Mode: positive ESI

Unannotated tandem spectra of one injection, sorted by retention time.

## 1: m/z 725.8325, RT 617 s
ProductMz:
267.1797,305.8754,325.2213,409.2676,438.2868,505.3379,554.3768,723.8478,724.1790,725.8305
norm. int.:
2,2,2,2,2,2,2,4,4,100

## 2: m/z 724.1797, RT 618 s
ProductMz:
186.1251,389.2469,505.3382,554.3826,554.8792,621.4142,679.4630,685.4375,720.8251,724.1783
norm. int.:
79,77,95,90,90,93,76,73,82,100

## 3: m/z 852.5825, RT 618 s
ProductMz:
461.2899,467.3173,516.8447,789.2115,803.5560,803.8411,805.2409,827.5317,850.5741,852.5804
norm. int.:
7,7,7,7,7,7,8,8,10,100

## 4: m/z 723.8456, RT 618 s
ProductMz:
175.1326,247.8298,325.2189,438.2926,447.2959,467.3072,621.4139,679.4597,685.4273,723.8435
norm. int.:
48,42,38,44,40,45,41,61,41,100

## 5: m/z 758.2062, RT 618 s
ProductMz:
274.1798,563.3830,740.1678,740.5102,754.8555,754.9149,755.1809,755.5261,755.8467,756.5408
norm. int.:
30,31,53,53,69,30,100,73,37,37

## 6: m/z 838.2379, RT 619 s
ProductMz:
322.7119,438.2840,467.3042,582.9250,759.1740,789.2077,833.9012,834.5422,836.5890,838.2373
norm. int.:
19,23,23,19,20,27,17,20,34,100

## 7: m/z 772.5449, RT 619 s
ProductMz:
117.0902,496.3243,563.3745,670.4342,725.4932,725.8273,768.8489,769.1816,769.5223,769.8624
norm. int.:
44,42,45,44,67,55,60,100,59,66

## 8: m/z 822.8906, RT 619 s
ProductMz:
383.2555,454.9922,725.4773,774.8629,803.5486,818.5505,818.8946,819.2280,819.5668,822.8920
norm. int.:
19,18,34,23,23,26,50,56,27,100

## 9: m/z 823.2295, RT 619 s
ProductMz:
186.1230,233.1804,271.1497,283.1131,293.1890,774.1979,818.8956,819.2219,819.5691,823.2239
norm. int.:
11,11,9,9,9,17,12,24,21,100

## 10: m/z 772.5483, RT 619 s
ProductMz:
372.2343,505.3447,563.3918,768.5245,768.8635,769.1859,769.5275,769.8452,770.1949,772.5431
norm. int.:
30,30,31,33,66,98,85,50,43,100

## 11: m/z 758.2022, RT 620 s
ProductMz:
244.1689,325.2117,389.2442,737.5079,754.4966,754.8519,755.1727,755.5176,756.5432,758.1976
norm. int.:
39,28,28,50,34,92,93,100,35,32

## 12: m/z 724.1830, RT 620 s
ProductMz:
117.0901,215.1424,244.1690,313.1978,447.2906,467.3111,563.3752,679.4584,685.4323,724.1796
norm. int.:
51,46,53,42,84,45,60,65,52,100

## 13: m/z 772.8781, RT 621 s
ProductMz:
344.2273,344.8974,424.2738,725.5019,768.8492,769.1935,769.5204,769.8593,770.1858,772.8812
norm. int.:
36,38,35,48,60,92,100,98,64,80

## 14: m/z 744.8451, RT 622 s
ProductMz:
215.1535,725.4987,725.8304,726.1673,740.8416,741.1709,741.5129,741.8439,742.5334,744.8389
norm. int.:
14,35,49,20,43,30,22,27,12,100

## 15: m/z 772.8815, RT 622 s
ProductMz:
255.1581,423.2683,453.2890,540.3592,563.3762,725.8297,768.8514,769.5278,770.1891,772.8831
norm. int.:
27,26,27,28,29,30,27,47,53,100

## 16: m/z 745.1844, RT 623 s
ProductMz:
99.0806,175.1369,389.2720,725.5005,725.8296,726.1774,741.5093,742.8547,743.3657,745.1774
norm. int.:
17,20,17,37,36,75,19,25,23,100

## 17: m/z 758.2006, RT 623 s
ProductMz:
117.0888,186.1221,286.8580,331.2156,621.4106,622.4202,737.5296,754.8384,755.0315,755.5178
norm. int.:
36,34,34,38,37,34,33,100,38,47

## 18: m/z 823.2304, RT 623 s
ProductMz:
301.1687,331.2309,339.2141,679.4566,759.8521,774.5440,820.1147,821.2599,821.5763,823.2288
norm. int.:
9,8,8,9,7,8,7,10,18,100

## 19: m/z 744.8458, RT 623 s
ProductMz:
117.0889,175.1297,725.4923,725.8383,726.1631,726.8362,741.1686,741.4971,743.1936,744.8409
norm. int.:
10,8,27,10,19,9,18,8,17,100

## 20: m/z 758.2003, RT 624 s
ProductMz:
273.1839,359.2483,380.2493,505.3447,563.3790,737.5070,754.8514,755.1752,755.5085,758.2045
norm. int.:
39,72,40,40,47,60,50,100,42,88

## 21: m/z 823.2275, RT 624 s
ProductMz:
108.0867,117.0909,157.1199,267.8431,468.2958,785.5623,819.8712,821.2429,821.5682,823.2315
norm. int.:
6,7,9,6,6,7,7,10,18,100

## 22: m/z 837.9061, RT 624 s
ProductMz:
117.0891,305.8788,430.2816,549.3530,609.7305,760.1946,788.8790,817.7589,836.1052,837.9024
norm. int.:
7,9,7,6,6,6,10,8,9,100

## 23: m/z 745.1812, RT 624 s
ProductMz:
87.0433,563.3689,725.4875,725.8291,726.1670,741.5192,742.5197,743.1852,743.5184,745.1777
norm. int.:
6,9,13,10,20,9,16,12,9,100

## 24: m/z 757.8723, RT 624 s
ProductMz:
157.1224,302.2124,430.2722,489.3224,545.3670,754.5322,754.8588,755.1801,755.5228,757.8635
norm. int.:
49,45,58,51,48,47,100,75,76,67

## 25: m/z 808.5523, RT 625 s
ProductMz:
759.5105,760.1883,760.8639,774.5317,788.8589,789.1962,804.5543,806.5787,806.9145,808.5587
norm. int.:
8,10,7,7,15,7,10,10,11,100

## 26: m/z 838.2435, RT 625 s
ProductMz:
233.1756,247.8421,641.4281,719.4819,759.8395,835.5881,836.0909,836.2482,836.5829,838.2356
norm. int.:
10,7,8,8,10,8,13,28,14,100

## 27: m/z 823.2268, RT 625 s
ProductMz:
81.0304,117.0880,157.1236,774.5203,786.5512,819.5585,820.6104,821.2406,821.5704,823.2287
norm. int.:
7,4,5,11,5,7,5,8,15,100

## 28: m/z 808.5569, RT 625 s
ProductMz:
394.7588,745.5048,759.5177,760.1761,764.5225,804.5444,806.0649,806.5686,806.8826,808.5527
norm. int.:
8,9,14,9,7,12,7,13,11,100

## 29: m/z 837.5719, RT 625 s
ProductMz:
409.2705,524.3399,526.3538,725.8243,760.5256,833.5778,834.5747,835.6061,835.9219,837.5663
norm. int.:
10,10,10,9,9,16,11,11,11,100

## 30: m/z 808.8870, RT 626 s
ProductMz:
233.1862,736.4731,759.8436,804.5318,805.5828,806.0804,806.5696,806.8990,807.2275,808.8912
norm. int.:
9,7,16,10,7,10,34,16,29,100

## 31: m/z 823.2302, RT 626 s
ProductMz:
219.1592,322.2179,774.1921,774.5388,774.8432,819.5803,820.2026,821.2462,821.5786,823.2267
norm. int.:
5,5,9,8,5,7,6,13,16,100

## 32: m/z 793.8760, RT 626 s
ProductMz:
351.7721,774.1968,774.5259,774.8616,775.2020,789.8643,790.2220,790.5136,791.8848,793.8776
norm. int.:
8,13,10,23,9,11,12,13,17,100

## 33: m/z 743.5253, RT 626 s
ProductMz:
215.1442,235.1592,389.2431,726.1736,740.1793,740.2363,740.4989,740.8372,741.4565,741.5086
norm. int.:
19,19,23,24,27,29,100,42,20,21

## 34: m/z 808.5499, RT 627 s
ProductMz:
335.2422,759.5163,789.5715,804.5555,805.0394,805.5532,806.0791,806.5695,806.8998,808.5524
norm. int.:
4,4,4,7,7,8,5,8,11,100

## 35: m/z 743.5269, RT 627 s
ProductMz:
117.0913,186.1297,244.1637,267.1827,740.2006,740.5007,740.8399,741.1771,741.5052,743.5312
norm. int.:
66,40,51,49,79,91,42,100,45,46

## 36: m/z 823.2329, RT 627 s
ProductMz:
331.2162,402.9528,505.3270,737.4994,760.1935,808.8620,820.8864,821.2248,821.5698,823.2295
norm. int.:
4,5,4,5,6,5,5,7,10,100

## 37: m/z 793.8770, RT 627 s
ProductMz:
621.4376,745.1932,775.1855,789.5397,789.8658,791.5150,791.9094,792.0593,792.2101,793.8759
norm. int.:
17,18,13,22,24,13,15,15,12,100

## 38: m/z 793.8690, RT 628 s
ProductMz:
233.1678,291.0038,744.8461,745.5345,774.2050,789.8608,790.5469,791.7722,791.8852,793.8762
norm. int.:
9,8,11,16,15,13,11,8,13,100

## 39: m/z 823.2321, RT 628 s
ProductMz:
233.1775,306.8609,447.2802,584.4103,774.1910,774.8604,820.5818,821.2521,821.5814,823.2272
norm. int.:
4,4,4,4,4,4,7,9,9,100

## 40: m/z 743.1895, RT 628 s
ProductMz:
409.2656,438.2952,438.7905,725.5052,725.8389,740.0068,740.1707,740.5171,740.8483,743.1816
norm. int.:
33,33,34,41,47,38,100,69,50,75

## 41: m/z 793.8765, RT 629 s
ProductMz:
235.1618,496.8137,745.1757,774.5352,789.8722,790.5394,791.2015,791.8944,792.2560,793.8760
norm. int.:
9,10,9,14,14,11,8,10,8,100

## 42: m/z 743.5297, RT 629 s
ProductMz:
117.0887,306.2045,505.3245,737.5060,739.5269,739.9824,740.1759,740.2371,740.5076,743.5282
norm. int.:
87,70,59,53,64,54,61,95,100,90

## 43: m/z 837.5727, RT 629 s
ProductMz:
247.8287,305.8796,325.8769,495.8257,728.5012,760.8503,833.5723,833.9039,835.6019,837.5690
norm. int.:
22,15,12,13,14,18,16,12,29,100

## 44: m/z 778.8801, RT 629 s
ProductMz:
759.5203,759.8610,760.1848,774.5322,774.5838,774.8640,775.2039,775.5351,775.8467,776.0493
norm. int.:
18,20,16,25,13,100,68,58,13,17

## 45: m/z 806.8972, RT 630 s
ProductMz:
87.0423,526.3477,707.9803,803.2070,803.5532,803.8795,804.2158,804.5484,805.3424,806.9005
norm. int.:
31,32,30,65,97,100,48,52,32,70

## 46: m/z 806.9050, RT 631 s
ProductMz:
576.4230,591.3864,708.4578,762.2434,802.8937,803.2022,803.5414,803.8873,804.5511,806.9026
norm. int.:
25,31,25,33,37,55,100,69,36,57
